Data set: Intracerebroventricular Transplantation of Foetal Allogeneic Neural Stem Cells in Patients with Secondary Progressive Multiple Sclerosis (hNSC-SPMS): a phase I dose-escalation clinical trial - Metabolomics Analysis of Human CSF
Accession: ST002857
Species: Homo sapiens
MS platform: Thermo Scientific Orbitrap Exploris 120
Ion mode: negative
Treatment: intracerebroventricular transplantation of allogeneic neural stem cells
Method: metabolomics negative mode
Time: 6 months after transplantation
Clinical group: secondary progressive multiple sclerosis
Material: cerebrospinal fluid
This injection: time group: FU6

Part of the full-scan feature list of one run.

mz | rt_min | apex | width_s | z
724.9841 | 0.70 | 5.2e5 | 3 | -
413.0531 | 0.70 | 2.9e5 | 2 | -
710.9684 | 0.70 | 1.7e5 | 2 | -
85.0295 | 0.70 | 8.7e5 | 2 | -
165.0769 | 0.70 | 7.7e5 | 1 | -
226.9965 | 0.70 | 6.6e5 | 1 | -
177.0227 | 0.70 | 5.7e5 | 1 | -
184.0592 | 0.70 | 5.6e5 | 1 | -
245.0641 | 0.70 | 5.6e5 | 1 | -
73.0295 | 0.70 | 4.2e5 | 3 | -
171.1027 | 0.70 | 2.4e5 | 2 | -
183.0275 | 0.70 | 2.4e5 | 2 | -
221.0667 | 0.70 | 1.6e5 | 2 | -
112.9881 | 0.71 | 1.4e6 | 1 | -
197.0431 | 0.71 | 1.1e6 | 1 | -
111.0088 | 0.71 | 8.7e5 | 1 | -
233.0303 | 0.71 | 7.4e5 | 1 | -
245.0779 | 0.71 | 5.7e5 | 2 | -
157.0871 | 0.71 | 4.4e5 | 1 | -
191.0197 | 0.71 | 3.3e5 | 2 | -
316.9843 | 0.71 | 2.7e5 | 6 | -
731.0330 | 0.71 | 2.4e5 | 4 | -
546.9625 | 0.71 | 2.2e5 | 7 | -
322.9683 | 0.71 | 1.9e5 | 3 | -
560.9779 | 0.71 | 1.3e6 | 8 | 1
591.0249 | 0.71 | 1.2e6 | 7 | 1
495.0061 | 0.71 | 9.6e5 | 8 | -
642.9811 | 0.71 | 7.0e5 | 8 | -
130.9442 | 0.71 | 2.2e5 | 3 | -
738.9999 | 0.72 | 1.1e6 | 8 | 1
778.9920 | 0.72 | 8.2e5 | 4 | 1
164.0717 | 0.72 | 7.0e5 | 2 | -
153.0169 | 0.72 | 5.9e5 | 2 | -
246.0747 | 0.72 | 3.2e5 | 2 | -
490.9725 | 0.72 | 3.0e5 | 2 | -
398.9875 | 0.72 | 2.7e5 | 6 | -
553.0117 | 0.72 | 2.3e5 | 7 | -
225.0243 | 0.72 | 2.2e5 | 4 | -
672.9426 | 0.72 | 1.8e5 | 2 | -
385.0081 | 0.72 | 1.4e6 | 4 | -
248.9968 | 0.72 | 1.2e6 | 7 | -
884.9566 | 0.72 | 7.8e5 | 6 | -
518.9674 | 0.72 | 7.7e5 | 8 | -
599.9615 | 0.72 | 6.3e5 | 6 | -
584.9392 | 0.72 | 5.2e5 | 7 | -
926.9670 | 0.72 | 5.0e5 | 6 | -
640.9641 | 0.72 | 5.0e5 | 6 | -
661.9696 | 0.72 | 4.1e5 | 6 | -
714.9525 | 0.72 | 3.6e5 | 8 | -
525.0166 | 0.72 | 3.6e5 | 3 | -
157.0119 | 0.72 | 3.4e5 | 4 | -
820.9168 | 0.72 | 3.4e5 | 2 | -
860.9951 | 0.72 | 3.0e5 | 4 | -
615.9535 | 0.72 | 2.7e5 | 2 | -
572.9755 | 0.72 | 2.6e5 | 3 | -
672.9913 | 0.72 | 2.2e5 | 4 | -
494.9488 | 0.72 | 2.1e5 | 8 | -
740.9792 | 0.72 | 2.0e5 | 4 | -
621.4695 | 0.72 | 1.7e5 | 1 | -
572.9586 | 0.72 | 1.7e5 | 2 | -
695.9635 | 0.72 | 1.4e5 | 3 | -
606.9705 | 0.73 | 1.2e6 | 6 | 2
436.9643 | 0.73 | 7.2e5 | 8 | -
753.9362 | 0.73 | 6.1e5 | 6 | -
666.9424 | 0.73 | 5.8e5 | 7 | -
688.9730 | 0.73 | 5.1e5 | 6 | -
567.0271 | 0.73 | 4.6e5 | 4 | -
628.4773 | 0.73 | 4.5e5 | 2 | -
524.9957 | 0.73 | 4.3e5 | 7 | -
682.9743 | 0.73 | 4.2e5 | 6 | -
748.9452 | 0.73 | 3.9e5 | 6 | -
712.9630 | 0.73 | 3.7e5 | 6 | -
635.9910 | 0.73 | 3.6e5 | 6 | -
221.0019 | 0.73 | 3.5e5 | 2 | -
577.0097 | 0.73 | 3.4e5 | 7 | -
370.9924 | 0.73 | 3.4e5 | 4 | -
782.9574 | 0.73 | 3.0e5 | 4 | -
654.9788 | 0.73 | 2.8e5 | 3 | -
649.0301 | 0.73 | 2.7e5 | 5 | -
658.9759 | 0.73 | 2.7e5 | 6 | -
870.9394 | 0.73 | 2.6e5 | 6 | -
764.9763 | 0.73 | 2.3e5 | 5 | -
576.9519 | 0.73 | 2.3e5 | 8 | -
533.9508 | 0.73 | 2.2e5 | 2 | -
625.9399 | 0.73 | 2.2e5 | 5 | -
754.9946 | 0.73 | 2.1e5 | 3 | -
443.0136 | 0.73 | 2.0e5 | 3 | -
74.9619 | 0.73 | 2.0e5 | 4 | -
619.9544 | 0.73 | 1.9e5 | 4 | -
822.9825 | 0.73 | 1.7e5 | 4 | -
590.9417 | 0.73 | 1.6e5 | 2 | -
452.9956 | 0.73 | 1.6e5 | 3 | -
244.9632 | 0.73 | 1.6e5 | 2 | -
478.9749 | 0.73 | 1.2e6 | 8 | 1
508.9645 | 0.73 | 7.2e5 | 7 | -
467.0113 | 0.73 | 6.2e5 | 4 | -
579.9665 | 0.73 | 6.2e5 | 6 | -
620.9680 | 0.73 | 5.5e5 | 7 | -
673.9503 | 0.73 | 5.5e5 | 2 | 2
247.9846 | 0.73 | 4.4e5 | 8 | -
